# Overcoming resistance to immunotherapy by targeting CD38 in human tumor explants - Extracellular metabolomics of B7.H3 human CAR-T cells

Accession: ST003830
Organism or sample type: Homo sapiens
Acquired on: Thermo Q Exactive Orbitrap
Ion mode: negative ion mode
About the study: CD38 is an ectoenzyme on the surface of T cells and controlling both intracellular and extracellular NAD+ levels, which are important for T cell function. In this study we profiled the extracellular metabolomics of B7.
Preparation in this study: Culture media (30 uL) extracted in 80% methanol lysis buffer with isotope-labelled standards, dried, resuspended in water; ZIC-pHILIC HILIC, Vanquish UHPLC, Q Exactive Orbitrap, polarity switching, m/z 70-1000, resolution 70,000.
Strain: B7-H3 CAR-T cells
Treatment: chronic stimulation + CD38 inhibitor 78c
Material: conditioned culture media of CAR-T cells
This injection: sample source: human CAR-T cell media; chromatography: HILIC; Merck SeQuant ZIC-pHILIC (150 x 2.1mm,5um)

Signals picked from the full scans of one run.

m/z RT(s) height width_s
122.036 4 5.2e5 5
121.052 4 3.5e5 6
132.056 5 5.5e5 5
166.054 17 1.6e6 7
232.924 17 7.9e5 5
132.056 17 6.2e5 5
121.052 17 6.1e5 5
96.977 18 5.6e5 35
166.054 28 1.6e6 8
100.985 28 1.4e6 20
109.040 28 1.0e6 5
122.036 28 9.4e5 29
145.052 28 8.7e5 12
232.924 28 7.7e5 5
121.052 28 7.7e5 5
83.025 28 6.9e5 57
163.062 28 6.6e5 5
148.051 28 5.8e5 12
136.051 28 5.4e5 12
108.020 28 3.8e5 7
175.062 28 3.6e5 12
82.041 28 3.3e5 5
95.025 28 3.0e5 5
91.030 28 2.9e5 13
106.041 35 2.1e6 12
132.056 35 9.2e5 5
171.067 35 4.4e5 11
133.052 35 3.6e5 18
159.067 35 3.1e5 12
130.041 35 2.8e5 12
166.054 39 1.5e6 18
195.905 39 9.3e5 95
91.022 46 4.2e5 71
192.911 46 3.1e5 95
273.882 46 3.1e5 97
96.977 49 5.6e5 17
166.054 51 1.7e6 18
121.052 56 4.2e5 12
132.056 58 4.4e5 5
166.054 71 1.6e6 10
137.940 71 1.4e6 131
96.977 72 5.8e5 14
106.041 85 1.7e6 5
132.056 85 7.5e5 5
133.052 85 3.6e5 5
171.067 85 3.2e5 5
118.041 85 3.2e5 5
116.928 96 1.9e6 23
280.134 96 1.3e6 15
697.293 96 5.0e5 9
569.243 96 3.1e5 15
287.142 97 1.6e6 13
655.422 97 6.9e5 8
547.260 97 5.3e5 16
489.276 97 4.4e5 8
915.601 97 4.3e5 9
587.384 97 2.9e5 12
107.036 98 2.7e6 15
274.123 98 2.0e6 13
272.118 98 1.9e6 15
166.054 98 1.8e6 42
145.052 98 1.1e6 5
109.040 98 1.0e6 5
122.036 98 9.8e5 7
163.062 98 9.3e5 5
148.051 98 8.6e5 5
121.052 98 8.6e5 5
132.056 98 8.2e5 10
131.036 98 7.8e5 21
136.051 98 7.8e5 8
108.020 98 7.0e5 6
134.036 98 6.7e5 15
175.062 98 5.2e5 5
485.280 98 5.0e5 13
157.051 98 4.6e5 9
150.030 98 4.5e5 5
111.020 98 4.3e5 12
137.035 98 4.1e5 10
82.041 98 3.9e5 5
99.020 98 3.8e5 5
179.057 98 3.7e5 9
441.252 98 3.7e5 13
92.025 98 3.7e5 9
189.078 98 3.4e5 8
152.046 98 3.4e5 5
149.046 98 3.4e5 7
162.067 98 3.3e5 16
159.067 98 3.2e5 5
124.051 98 3.2e5 8
125.035 98 3.1e5 7
161.046 98 3.1e5 9
177.078 98 3.0e5 5
202.073 98 3.0e5 16
113.035 98 2.9e5 16
97.040 98 2.7e5 9
311.295 98 2.7e5 10
90.010 98 2.7e5 71
465.288 99 9.4e5 12
671.143 99 5.4e5 13
499.148 99 4.8e5 17
134.894 100 5.4e5 26
329.248 100 3.9e5 13
93.009 100 3.3e5 32
309.173 102 1.8e6 13
100.985 102 1.5e6 36
327.232 102 1.4e6 16
266.118 102 1.1e6 14
353.200 102 1.1e6 15
225.132 102 8.3e5 14
96.977 102 7.6e5 44
323.189 102 6.8e5 13
467.304 102 4.2e5 15
395.150 102 3.8e5 15
107.025 102 3.1e5 24
119.025 102 2.8e5 15
121.040 102 2.8e5 13
260.108 102 2.7e5 12
279.163 103 2.1e6 12
374.244 103 1.3e6 12
281.124 103 1.2e6 14
397.226 103 6.8e5 15
451.272 103 4.3e5 13
269.248 103 4.1e5 12
297.166 103 4.0e5 10
411.093 103 3.7e5 12
258.103 103 3.6e5 13
258.121 103 3.1e5 16
259.111 104 2.8e6 15
183.011 104 8.1e5 13
274.625 104 6.2e5 14
279.232 104 6.0e5 15
313.077 104 5.4e5 16
222.092 104 4.5e5 10
303.232 104 4.3e5 14
280.116 104 4.2e5 15
229.082 104 3.0e5 14
309.152 105 1.6e6 12
323.168 105 1.0e6 12
485.133 105 9.2e5 15
435.957 105 8.4e5 10
283.110 105 6.8e5 10
232.924 105 6.3e5 10
367.215 105 5.5e5 14
388.155 105 5.5e5 16
325.147 105 5.3e5 10
351.160 105 5.0e5 10
267.107 105 4.3e5 9
221.085 105 4.1e5 8
337.145 105 3.2e5 10
397.077 105 3.1e5 12
269.121 105 2.9e5 8
355.194 105 2.8e5 12
305.248 105 2.8e5 14
266.620 105 2.7e5 15
337.053 106 1.5e6 10
283.137 106 1.5e6 12
253.217 106 1.4e6 14
413.197 106 1.3e6 17
295.137 106 1.2e6 10
359.222 106 9.2e5 14
327.163 106 8.3e5 14
343.227 106 7.6e5 14
471.117 106 6.3e5 14
341.179 106 5.7e5 13
313.148 106 5.3e5 12
248.079 106 5.1e5 10
345.243 106 4.5e5 15
280.951 106 4.1e5 7
230.090 106 3.3e5 10
339.163 106 3.1e5 12
329.186 106 2.7e5 12
407.164 107 1.9e6 10
297.243 107 1.2e6 14
189.104 107 7.2e5 12
319.227 107 6.7e5 14
279.123 107 6.5e5 16
361.238 107 5.0e5 13
317.211 107 3.9e5 12
297.116 107 3.6e5 8
370.128 107 3.4e5 14
311.132 107 3.0e5 14
227.201 108 1.8e6 14
379.215 108 8.1e5 15
251.201 108 4.6e5 12
482.174 108 4.1e5 12
295.227 108 4.1e5 12
337.238 108 3.3e5 13
241.217 108 3.2e5 16
196.112 108 2.7e5 13
277.144 110 2.6e6 13
239.059 110 2.2e6 12
269.211 110 1.8e6 13
223.028 110 9.7e5 13
293.644 110 9.6e5 15
231.069 110 9.0e5 10
225.185 110 8.0e5 12
335.222 110 5.8e5 13
221.154 110 4.3e5 15
299.258 110 4.1e5 13
311.222 110 3.7e5 10
